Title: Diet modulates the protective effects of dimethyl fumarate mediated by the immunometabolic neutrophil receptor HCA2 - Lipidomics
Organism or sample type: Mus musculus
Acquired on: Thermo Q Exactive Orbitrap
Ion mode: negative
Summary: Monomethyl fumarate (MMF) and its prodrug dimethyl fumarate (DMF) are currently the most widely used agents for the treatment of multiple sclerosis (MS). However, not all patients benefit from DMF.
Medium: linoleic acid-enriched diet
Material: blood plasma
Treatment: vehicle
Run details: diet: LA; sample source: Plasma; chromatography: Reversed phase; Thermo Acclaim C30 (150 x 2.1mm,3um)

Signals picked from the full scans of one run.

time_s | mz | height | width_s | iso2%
295 | 689.489 | 5.6e5 | 12 | -
295 | 629.467 | 4.0e5 | 12 | -
295 | 433.333 | 4.2e4 | 7 | -
297 | 475.379 | 8.2e4 | 8 | -
299 | 578.321 | 3.8e5 | 17 | -
299 | 987.621 | 2.0e5 | 10 | -
299 | 849.268 | 1.4e5 | 14 | -
299 | 874.234 | 8.5e4 | 14 | -
299 | 487.379 | 7.8e4 | 15 | -
299 | 449.364 | 7.5e4 | 42 | -
301 | 1509.877 | 1.0e6 | 7 | 45
301 | 1419.909 | 9.5e5 | 7 | -
301 | 425.364 | 6.2e5 | 13 | -
301 | 832.289 | 4.7e5 | 10 | -
301 | 1577.865 | 4.3e5 | 9 | -
301 | 1225.549 | 4.1e5 | 10 | -
301 | 1011.557 | 2.7e5 | 8 | -
301 | 1038.572 | 2.0e5 | 10 | -
301 | 751.270 | 1.9e5 | 13 | -
301 | 465.039 | 1.8e5 | 8 | -
301 | 341.999 | 1.6e5 | 10 | -
301 | 968.265 | 1.6e5 | 13 | -
301 | 781.470 | 1.3e5 | 10 | -
301 | 663.249 | 1.3e5 | 13 | -
301 | 1269.573 | 1.3e5 | 10 | -
301 | 407.353 | 1.0e5 | 17 | -
301 | 536.290 | 9.8e4 | 13 | -
301 | 618.269 | 8.6e4 | 13 | -
302 | 1157.560 | 8.8e5 | 10 | -
302 | 1930.181 | 7.6e5 | 7 | -
302 | 523.263 | 7.2e5 | 13 | 27
302 | 491.320 | 4.4e5 | 13 | -
302 | 595.262 | 2.8e5 | 13 | -
302 | 1645.854 | 2.6e5 | 9 | -
302 | 1079.543 | 2.1e5 | 9 | -
302 | 645.306 | 2.1e5 | 13 | -
302 | 1106.558 | 1.9e5 | 9 | -
302 | 1133.598 | 1.5e5 | 9 | -
302 | 300.005 | 1.5e5 | 10 | -
302 | 900.275 | 1.5e5 | 13 | -
302 | 647.270 | 1.1e5 | 13 | -
305 | 737.255 | 8.5e5 | 13 | -
305 | 1231.680 | 2.7e5 | 11 | -
305 | 1293.534 | 2.1e5 | 11 | -
305 | 781.280 | 1.9e5 | 14 | -
305 | 1201.586 | 1.8e5 | 9 | -
305 | 713.293 | 1.6e5 | 13 | -
305 | 727.226 | 1.5e5 | 13 | -
305 | 750.498 | 1.3e5 | 14 | -
305 | 1111.639 | 1.2e5 | 17 | -
305 | 591.251 | 1.1e5 | 14 | -
305 | 659.238 | 1.1e5 | 13 | -
305 | 731.237 | 1.0e5 | 14 | -
305 | 683.283 | 6.7e4 | 13 | -
307 | 805.242 | 4.2e5 | 14 | -
307 | 873.230 | 2.6e5 | 14 | -
307 | 941.218 | 1.8e5 | 14 | -
307 | 1077.193 | 7.9e4 | 14 | -
310 | 820.503 | 1.3e5 | 18 | -
310 | 888.492 | 5.6e4 | 8 | -
312 | 913.586 | 7.3e5 | 8 | -
312 | 677.488 | 3.2e5 | 8 | -
312 | 617.467 | 2.2e5 | 8 | -
312 | 665.489 | 2.0e5 | 8 | -
312 | 605.467 | 1.8e5 | 10 | -
312 | 447.347 | 1.4e5 | 41 | -
312 | 725.426 | 5.0e4 | 8 | -
312 | 718.468 | 4.5e4 | 12 | -
313 | 961.607 | 6.5e5 | 10 | 26
313 | 951.578 | 5.5e5 | 10 | 48
313 | 978.597 | 2.2e5 | 10 | 22
313 | 709.516 | 1.5e5 | 8 | -
313 | 1005.634 | 1.4e5 | 6 | -
313 | 649.494 | 8.8e4 | 10 | -
313 | 1023.625 | 6.9e4 | 10 | -
313 | 550.352 | 4.9e4 | 8 | -
313 | 615.946 | 4.0e4 | 27 | -
315 | 576.345 | 2.5e5 | 12 | -
315 | 1215.690 | 1.6e5 | 8 | -
315 | 1311.676 | 1.5e5 | 10 | 30
315 | 520.911 | 9.3e4 | 29 | -
315 | 712.320 | 8.2e4 | 10 | -
315 | 780.308 | 7.0e4 | 10 | -
315 | 644.333 | 6.8e4 | 13 | -
315 | 822.561 | 5.8e4 | 7 | -
315 | 452.923 | 5.2e4 | 14 | -
315 | 848.296 | 4.0e4 | 10 | -
318 | 534.373 | 2.1e5 | 13 | -
318 | 566.364 | 1.9e5 | 15 | -
318 | 535.308 | 8.9e4 | 11 | -
318 | 720.520 | 8.4e4 | 27 | -
318 | 576.431 | 5.1e4 | 13 | -
318 | 602.361 | 4.5e4 | 13 | -
318 | 552.299 | 4.5e4 | 6 | -
318 | 636.426 | 4.3e4 | 14 | -
318 | 634.352 | 4.1e4 | 9 | -
320 | 676.502 | 7.3e5 | 9 | 9
320 | 479.321 | 4.5e5 | 9 | -
320 | 722.507 | 3.4e5 | 11 | 12
320 | 712.479 | 1.1e5 | 11 | -
